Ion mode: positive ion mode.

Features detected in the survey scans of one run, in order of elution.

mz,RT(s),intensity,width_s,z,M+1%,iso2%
714.332,155,5.6e3,2,-,-,-
357.928,155,5.3e3,2,-,-,-
357.674,155,5.3e3,2,-,-,-
743.429,155,4.9e3,3,-,-,-
398.850,155,4.6e3,3,-,-,-
798.469,155,4.4e3,2,2,86,-
480.619,155,4.2e3,2,-,-,-
425.895,155,1.3e4,2,3,65,-
472.288,155,1.1e4,3,-,-,-
526.797,155,1.0e4,2,-,-,-
701.055,155,8.8e3,2,3,112,-
450.764,155,8.2e3,2,2,55,-
578.794,155,7.9e3,3,2,65,-
391.191,155,7.5e3,3,2,40,-
546.525,155,4.7e3,2,2,90,-
638.837,155,4.6e3,1,-,-,-
261.130,155,4.3e3,3,-,-,-
535.532,155,4.2e3,2,-,-,-
408.223,155,4.1e3,3,2,51,-
467.251,155,1.0e4,2,2,44,-
421.036,155,6.1e3,3,-,-,-
546.778,155,5.6e3,2,-,-,-
421.438,155,4.7e3,3,-,-,-
515.298,155,4.3e3,4,-,-,-
535.782,155,4.0e3,2,-,-,-
545.292,156,2.0e4,2,-,-,-
572.297,156,8.4e3,3,3,113,-
460.238,156,6.4e3,2,-,-,-
272.933,156,6.1e3,5,-,-,-
583.280,156,6.0e3,1,2,69,-
484.996,156,5.6e3,2,-,-,-
527.246,156,4.7e3,2,2,60,-
351.832,156,4.2e3,2,-,-,-
554.288,156,1.4e4,2,-,-,-
572.305,156,1.0e4,3,3,94,-
344.203,156,5.5e3,2,-,-,-
515.800,156,5.3e3,2,-,-,-
345.201,156,5.2e3,2,-,-,-
452.729,156,2.2e4,3,2,54,-
456.234,156,1.2e4,2,-,-,-
710.078,156,9.9e3,3,-,-,-
292.125,156,7.5e3,3,-,-,-
389.233,156,6.3e3,3,-,-,-
259.826,156,6.0e3,2,-,-,-
660.916,156,6.0e3,2,-,-,-
770.740,156,5.0e3,3,3,80,-
487.262,156,4.7e3,1,-,-,-
627.997,156,4.2e3,2,-,-,-
770.900,156,4.2e3,3,-,-,-
709.937,156,1.4e4,3,-,-,-
709.787,156,9.0e3,3,-,-,-
237.005,156,8.6e3,2,-,-,-
710.219,156,8.4e3,3,-,-,-
828.089,156,8.4e3,2,-,-,-
428.905,156,7.1e3,3,3,80,-
710.368,156,6.3e3,3,-,-,-
660.773,156,5.9e3,3,-,-,-
827.918,156,5.4e3,3,3,154,-
828.424,156,5.1e3,3,-,-,-
660.629,156,5.1e3,2,-,-,-
661.060,156,4.4e3,2,-,-,-
621.319,156,4.4e3,3,-,-,-
642.852,156,4.2e3,3,2,99,-
665.353,156,4.0e3,2,-,-,-
471.705,156,4.0e3,4,-,-,-
621.195,156,4.0e3,2,-,-,-
448.189,157,1.5e4,2,3,63,-
402.470,157,6.7e3,2,2,50,-
402.725,157,5.7e3,2,-,-,-
536.287,157,5.0e3,3,3,82,-
382.879,157,5.0e3,2,-,-,-
557.281,157,2.2e4,2,2,59,-
367.545,157,6.1e3,2,3,66,-
489.291,157,5.3e3,3,-,-,-
341.200,157,5.0e3,2,-,-,-
444.254,157,4.8e3,2,1,42,-
443.751,157,4.8e3,2,-,-,-
605.326,157,1.6e4,2,2,62,-
392.187,157,1.3e4,2,2,36,-
403.893,157,1.2e4,2,-,-,-
376.208,157,6.4e3,3,-,-,-
416.542,157,5.4e3,2,3,60,-
482.267,157,4.9e3,2,-,-,-
437.989,157,4.9e3,2,-,-,-
409.211,157,4.4e3,4,-,-,-
384.710,157,4.4e3,2,-,-,-
326.532,157,4.1e3,3,3,65,-
575.342,158,1.9e4,2,2,60,-
482.522,158,5.5e3,2,-,-,-
438.237,158,4.4e3,3,-,-,-
520.307,158,4.2e3,2,-,-,-
597.320,158,4.2e3,2,-,-,-
586.329,158,7.3e3,2,2,65,-
608.308,158,6.3e3,3,2,69,-
634.311,158,6.0e3,2,3,105,-
456.847,158,5.5e3,2,-,-,-
510.737,158,5.2e3,2,2,80,-
457.047,158,4.6e3,3,-,-,-
650.672,158,4.0e3,2,-,-,-
475.988,158,9.3e3,2,2,51,-
513.239,158,7.6e3,3,2,53,-
733.845,158,6.9e3,2,-,-,-
320.123,158,6.7e3,2,-,-,-
467.767,158,5.5e3,2,2,63,-
457.265,158,4.3e3,3,-,-,-
508.099,159,6.8e3,2,-,-,-
609.317,159,6.4e3,2,-,-,-
491.605,159,6.3e3,3,3,80,-
483.939,159,5.7e3,2,-,-,-
512.987,159,5.4e3,2,2,76,-
683.641,159,4.6e3,3,3,110,-
507.774,159,4.4e3,2,-,-,-
363.457,159,4.2e3,2,-,-,-
402.701,159,1.7e4,2,2,54,-
461.753,159,1.2e4,2,2,46,-
366.902,159,7.3e3,2,-,-,-
190.089,159,6.8e3,2,-,-,-
390.803,159,5.8e3,1,-,-,-
363.211,159,5.6e3,3,-,-,-
272.936,159,5.5e3,3,-,-,-
508.265,159,5.2e3,2,-,-,-
495.269,159,4.7e3,2,-,-,-
604.815,159,4.1e3,2,-,-,-
437.713,159,4.0e3,3,-,-,-
399.861,159,1.1e4,2,3,65,-
487.299,159,7.0e3,3,2,49,-
412.511,159,6.0e3,2,3,62,-
350.114,159,5.3e3,2,-,-,-
488.256,159,4.0e3,2,-,-,-
388.253,160,2.1e4,2,-,-,-
371.225,160,1.3e4,2,-,-,-
599.286,160,1.2e4,2,2,66,-
325.206,160,1.1e4,2,3,60,-
394.230,160,7.8e3,2,1,35,-
360.212,160,6.1e3,3,-,-,-
374.547,160,5.6e3,5,3,58,-
540.750,160,4.3e3,2,-,-,-
593.908,160,4.1e3,2,-,-,-
449.940,160,1.9e4,3,3,73,-
494.773,160,1.1e4,3,-,-,-
305.165,160,7.7e3,2,-,-,-
519.766,160,6.9e3,2,-,-,-
450.610,160,6.3e3,3,-,-,-
561.328,160,6.0e3,2,2,59,-
674.403,160,4.9e3,3,2,78,-
236.999,160,4.3e3,3,-,-,-
594.109,160,4.2e3,2,-,-,-
544.773,160,4.2e3,1,-,-,-
453.743,160,4.2e3,2,-,-,-
497.269,160,7.6e3,2,2,55,-
503.757,160,6.8e3,2,-,-,-
503.507,160,6.0e3,2,2,66,-
661.829,160,4.3e3,2,-,-,-
673.353,160,4.3e3,4,-,-,-
671.004,160,4.2e3,2,3,125,-
346.199,160,4.2e3,7,-,-,-
658.357,161,2.1e4,3,3,123,-
446.260,161,5.5e3,3,-,-,-
273.955,161,5.1e3,13,-,-,-
699.362,161,4.9e3,2,-,-,-
377.145,161,1.3e4,2,-,-,-
218.151,161,4.6e3,23,-,-,-
463.745,161,4.4e3,2,-,-,-
585.826,161,4.2e3,2,-,-,-
436.492,161,4.0e3,1,-,-,-
814.916,161,1.3e4,2,2,72,-
417.702,161,1.2e4,2,-,-,-
399.127,161,9.7e3,2,-,-,-
557.288,161,4.7e3,3,-,-,-
464.243,161,4.7e3,3,3,79,-
463.999,161,4.2e3,2,-,-,-
328.159,161,2.1e4,2,2,34,-
417.451,161,1.5e4,2,-,-,-
556.267,161,1.1e4,2,3,78,-
465.255,161,1.0e4,2,2,48,-
639.336,161,8.8e3,2,-,-,-
409.217,161,8.2e3,2,-,-,-
215.125,161,5.8e3,2,-,-,-
537.612,161,5.7e3,2,3,67,-
306.147,161,4.8e3,2,-,-,-
672.350,161,4.7e3,2,2,71,-
557.084,161,4.3e3,2,-,-,-
433.253,161,4.2e3,2,-,-,-
541.285,162,1.0e4,2,2,61,-
464.407,162,5.1e3,2,-,-,-
509.298,162,4.7e3,2,-,-,-
758.967,162,2.2e4,3,-,-,-
759.373,162,1.2e4,2,-,-,-
948.458,162,1.2e4,2,-,-,-
632.321,162,1.0e4,2,1,36,-
777.630,162,8.6e3,2,2,147,-
778.387,162,8.4e3,2,-,-,-
758.573,162,8.2e3,2,-,-,-
683.356,162,4.9e3,2,3,106,-
947.958,162,4.2e3,2,-,-,-
759.172,162,1.8e4,2,-,-,-
758.775,162,1.7e4,2,-,-,-
147.091,162,1.1e4,4,-,-,-
948.213,162,9.7e3,2,2,101,-
550.645,162,7.2e3,2,3,98,-
